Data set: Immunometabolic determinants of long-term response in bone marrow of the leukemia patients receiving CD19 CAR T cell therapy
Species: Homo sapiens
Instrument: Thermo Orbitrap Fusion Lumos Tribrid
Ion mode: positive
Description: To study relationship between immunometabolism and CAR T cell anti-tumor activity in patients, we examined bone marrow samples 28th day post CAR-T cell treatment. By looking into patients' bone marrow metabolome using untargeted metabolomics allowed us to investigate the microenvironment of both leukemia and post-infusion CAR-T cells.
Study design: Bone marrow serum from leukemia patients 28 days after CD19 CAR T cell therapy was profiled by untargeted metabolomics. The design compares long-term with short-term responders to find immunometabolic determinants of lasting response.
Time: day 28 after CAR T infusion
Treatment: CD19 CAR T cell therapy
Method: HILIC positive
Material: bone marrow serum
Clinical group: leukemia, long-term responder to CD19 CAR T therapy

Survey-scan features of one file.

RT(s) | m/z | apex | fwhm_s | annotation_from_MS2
2 | 269.0994 | 8.9e6 | 3 |
2 | 532.2513 | 2.9e6 | 56 |
2 | 74.0964 | 2.1e6 | 5 |
3 | 226.1803 | 2.2e6 | 12 |
10 | 210.9931 | 3.3e6 | 49 |
10 | 278.1387 | 2.8e6 | 61 | C15H20NO4+
11 | 83.0604 | 2.0e6 | 16 |
12 | 125.1073 | 3.1e6 | 13 | C7H13N2+
18 | 124.0869 | 3.5e6 | 4 |
29 | 124.0869 | 4.6e6 | 3 |
33 | 264.1595 | 6.6e7 | 54 | C15H22NO3+
33 | 125.1073 | 3.1e6 | 22 | C7H13N2+
34 | 252.0197 | 6.7e6 | 49 |
34 | 122.0964 | 5.7e6 | 52 | C8H12N+
36 | 83.0603 | 2.0e6 | 14 |
42 | 83.0603 | 2.2e6 | 16 |
43 | 125.1073 | 3.6e6 | 20 | C7H13N2+
43 | 265.1627 | 1.1e7 | 54 |
44 | 231.0588 | 2.1e6 | 3 | C12H11N2OS+
45 | 467.0538 | 2.5e6 | 2 |
50 | 475.2969 | 3.7e6 | 2 |
51 | 223.0748 | 4.9e6 | 2 |
51 | 206.0482 | 3.9e6 | 2 |
53 | 663.4536 | 5.0e6 | 3 | C42H64O4P+
53 | 337.2739 | 2.4e6 | 3 |
53 | 339.2893 | 2.1e6 | 4 |
53 | 489.3127 | 3.3e6 | 2 | C29H46O4P+
53 | 371.1012 | 2.2e6 | 3 |
54 | 429.3727 | 1.4e7 | 3 |
54 | 430.3792 | 1.2e7 | 3 |
54 | 445.3676 | 4.2e6 | 3 |
54 | 399.2506 | 2.4e6 | 56 |
54 | 83.0603 | 2.0e6 | 10 |
54 | 446.3992 | 7.2e6 | 3 | C29H52NO2+
54 | 431.3519 | 2.4e6 | 3 |
54 | 428.3887 | 2.3e6 | 3 |
55 | 401.0765 | 6.7e7 | 2 |
55 | 430.2433 | 3.8e6 | 3 |
56 | 369.3514 | 9.8e6 | 2 |
57 | 376.2594 | 1.0e8 | 2 |
